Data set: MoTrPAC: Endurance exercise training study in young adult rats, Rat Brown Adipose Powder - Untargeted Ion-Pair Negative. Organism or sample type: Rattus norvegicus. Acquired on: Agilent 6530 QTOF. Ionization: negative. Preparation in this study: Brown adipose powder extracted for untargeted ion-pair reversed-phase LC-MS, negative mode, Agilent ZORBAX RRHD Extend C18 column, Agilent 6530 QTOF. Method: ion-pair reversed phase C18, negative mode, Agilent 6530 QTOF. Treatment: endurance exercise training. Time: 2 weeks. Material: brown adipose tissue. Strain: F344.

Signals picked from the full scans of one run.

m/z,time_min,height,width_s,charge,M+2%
452.279,15.13,1.7e4,5,1,-
642.299,15.15,2.3e4,6,1,-
727.276,15.15,1.6e4,6,1,-
812.254,15.15,1.5e4,6,1,12
388.253,15.17,4.9e4,5,1,7
522.285,15.17,1.6e4,5,1,-
509.289,15.18,4.8e4,5,1,6
478.294,15.23,5.9e4,5,1,-
524.319,15.23,5.2e4,5,1,-
301.218,15.23,3.3e4,5,1,-
255.233,15.23,2.3e4,6,1,-
546.302,15.23,2.0e4,5,1,-
607.336,15.23,1.8e4,6,1,8
527.337,15.23,1.6e4,5,-,-
563.272,15.23,1.2e4,5,1,-
583.336,15.25,1.0e5,5,1,10
580.362,15.25,5.1e4,5,1,-
544.327,15.25,2.8e4,6,1,-
668.315,15.25,1.6e4,5,1,-
585.304,15.25,1.4e4,4,1,-
452.279,15.28,2.0e5,5,1,5
537.256,15.28,2.6e4,6,1,-
277.218,15.30,7.2e4,5,1,-
947.611,15.30,4.2e4,5,1,17
636.350,15.30,3.1e4,6,1,-
639.324,15.30,3.1e4,6,1,8
772.550,15.30,1.8e4,4,1,12
557.322,15.32,9.3e5,6,1,6
554.347,15.32,8.0e5,6,1,6
227.202,15.32,2.4e5,5,1,2
1052.654,15.32,1.6e5,6,1,17
642.299,15.32,6.5e4,9,1,-
722.534,15.32,5.2e4,4,1,10
1049.679,15.32,4.0e4,5,1,20
1137.630,15.32,4.0e4,6,1,20
312.178,15.32,2.0e4,4,-,-
480.309,15.32,1.7e4,6,-,-
309.205,15.32,1.4e4,5,1,-
146.966,15.33,5.5e4,37,-,-
409.236,15.33,2.0e4,6,1,-
472.232,15.33,1.6e4,6,1,-
812.253,15.35,2.5e4,10,1,-
727.276,15.35,2.1e4,9,1,7
1004.337,15.35,1.7e4,8,1,20
897.231,15.35,1.3e4,10,1,10
599.320,15.37,6.7e4,5,1,-
619.319,15.37,2.6e4,5,1,-
550.334,15.37,2.3e4,6,1,-
281.249,15.37,1.5e4,7,1,-
973.626,15.38,3.1e4,5,1,16
478.294,15.40,4.3e5,5,1,-
563.271,15.40,5.9e4,5,1,5
648.249,15.40,2.5e4,6,1,7
1030.352,15.40,2.1e4,8,1,21
733.227,15.40,1.5e4,7,1,7
957.595,15.40,1.4e4,4,1,-
982.992,15.42,1.2e6,4,1,4
980.018,15.42,4.5e5,4,1,4
580.362,15.42,1.1e5,5,1,9
999.641,15.42,1.9e4,4,1,18
528.310,15.42,1.9e4,6,1,9
583.337,15.43,2.0e5,6,1,6
668.314,15.43,2.9e4,6,1,8
838.269,15.43,1.6e4,6,1,9
753.292,15.43,1.3e4,6,1,9
253.218,15.45,1.9e5,5,1,-
335.221,15.45,1.5e4,5,1,-
338.195,15.45,1.3e4,5,-,-
327.233,15.48,2.7e5,5,1,4
412.210,15.48,2.3e4,5,1,-
409.237,15.48,1.6e4,5,1,-
599.321,15.52,2.4e6,5,1,6
684.298,15.52,2.1e5,6,1,8
681.324,15.52,5.5e4,5,1,7
769.276,15.53,6.4e4,7,1,9
436.284,15.55,6.5e4,6,1,4
854.253,15.55,3.1e4,8,1,11
939.230,15.55,2.0e4,8,1,-
1024.208,15.57,1.3e4,8,1,-
303.234,15.58,1.2e6,5,1,3
388.211,15.58,9.3e4,5,1,4
473.283,15.58,6.2e4,5,1,6
385.236,15.58,5.2e4,5,1,4
607.473,15.58,4.2e4,5,1,12
629.455,15.58,3.8e4,4,1,11
541.327,15.58,1.4e4,6,1,-
623.416,15.60,1.3e4,6,1,13
524.300,15.62,6.3e4,6,1,5
609.277,15.62,1.4e4,6,1,-
390.269,15.63,4.7e4,5,1,7
571.337,15.63,3.6e4,6,1,9
511.305,15.63,3.3e4,5,1,9
568.362,15.63,1.9e4,6,1,-
462.300,15.65,3.0e4,6,1,-
279.233,15.67,2.3e6,5,1,2
559.473,15.67,1.2e5,4,1,9
364.211,15.67,1.1e5,6,1,3
361.236,15.67,9.2e4,6,1,3
581.455,15.67,8.4e4,5,1,8
595.319,15.67,3.0e4,6,1,-
299.260,15.67,2.9e4,5,1,-
241.217,15.67,1.2e4,6,1,-
446.214,15.68,1.4e4,6,1,-
571.854,15.72,1.4e4,22,-,-
656.832,15.72,1.3e4,21,1,-
329.249,15.75,1.6e5,5,1,4
480.310,15.75,2.6e4,7,1,6
621.335,15.75,1.7e4,6,1,13
585.353,15.78,2.5e5,7,1,7
582.378,15.78,1.0e5,6,1,6
670.330,15.78,4.2e4,7,1,8
755.307,15.78,2.9e4,7,1,8
840.285,15.78,2.7e4,7,1,11
925.263,15.78,2.0e4,8,1,10
1010.239,15.78,1.4e4,8,1,-
267.233,15.80,1.9e4,6,1,-
952.402,15.82,2.6e4,5,1,19
415.307,15.82,1.3e4,5,1,-
59.015,15.85,1.3e4,19,-,-
486.877,15.87,1.3e4,21,-,-
741.809,15.88,1.4e4,21,-,-
1032.369,15.90,2.2e4,7,1,18
305.249,15.92,1.1e5,5,1,3
552.351,15.92,3.1e4,5,1,-
574.333,15.92,1.3e4,5,-,-
650.266,15.93,3.1e4,5,1,-
735.243,15.93,2.1e4,4,1,-
820.220,15.93,1.6e4,4,1,-
283.265,15.93,1.4e4,9,1,-
480.311,15.95,4.6e5,6,1,5
565.288,15.95,5.9e4,6,1,6
1003.674,15.97,6.8e4,5,1,19
562.314,15.97,2.0e4,6,1,-
1088.652,15.97,1.5e4,6,1,24
582.379,16.00,1.4e6,6,1,7
585.354,16.00,1.3e6,7,1,6
1108.717,16.00,2.0e5,6,1,20
1105.741,16.00,7.2e4,5,1,21
664.381,16.00,5.6e4,6,1,8
667.356,16.00,4.6e4,8,1,8
1193.693,16.00,3.8e4,8,1,22
508.341,16.00,1.9e4,7,1,9
670.330,16.02,7.3e4,14,1,8
778.598,16.05,2.4e5,6,1,12
860.600,16.05,2.2e4,5,1,14
863.575,16.05,1.4e4,6,1,16
255.234,16.06,2.7e6,6,1,2
511.474,16.06,2.4e5,5,1,7
340.211,16.06,8.8e4,7,1,3
337.236,16.06,8.5e4,6,1,4
533.456,16.06,7.1e4,6,1,6
422.214,16.06,1.2e4,7,1,-
755.307,16.08,2.9e4,17,1,9
840.285,16.10,3.6e4,15,1,-
925.262,16.10,2.8e4,14,1,11
146.966,16.13,5.2e4,84,-,-
1010.239,16.15,1.9e4,13,1,13
1095.217,16.15,1.4e4,15,1,-
331.265,16.18,2.5e5,6,1,3
804.612,16.18,3.7e4,7,1,17
635.502,16.18,2.0e4,5,1,14
416.242,16.18,1.3e4,5,1,-
281.249,16.20,2.6e6,6,1,2
563.504,16.20,2.1e5,5,1,10
366.226,16.20,1.2e5,6,1,4
363.252,16.20,9.2e4,6,1,-
585.486,16.20,8.4e4,6,1,9
448.229,16.20,1.4e4,8,1,-
464.314,16.28,3.2e4,6,1,6
269.249,16.33,2.0e4,6,1,-
911.764,16.35,1.3e4,81,-,-
623.350,16.38,1.9e4,6,1,10
307.264,16.43,7.6e4,6,1,4
470.261,16.43,2.4e4,8,1,14
599.368,16.43,2.1e4,8,1,9
915.598,16.50,2.8e4,6,1,19
978.594,16.51,5.1e4,5,1,23
269.248,16.51,4.8e4,6,1,-
295.264,16.63,1.4e4,7,1,-
614.355,16.81,6.0e4,6,1,8
551.359,16.81,4.0e4,6,1,9
283.264,16.81,2.5e4,7,1,-
636.337,16.81,1.3e4,6,1,-
923.505,17.00,1.7e4,6,1,22
283.265,17.03,2.7e6,6,1,2
567.536,17.03,2.0e5,6,1,10
368.242,17.03,1.2e5,7,1,3
365.268,17.03,1.0e5,8,1,4
589.518,17.03,8.6e4,6,1,9
951.896,17.03,3.1e4,9,1,38
450.245,17.03,1.6e4,8,1,-
985.831,17.03,1.6e4,8,1,23
671.521,17.03,1.3e4,6,1,-
309.280,17.13,2.4e5,6,1,2
394.258,17.13,1.7e4,7,1,-
391.283,17.15,1.7e4,6,1,-
923.507,17.23,3.3e4,6,1,16
463.289,17.26,1.4e4,6,1,11
297.280,17.38,1.5e4,7,1,-
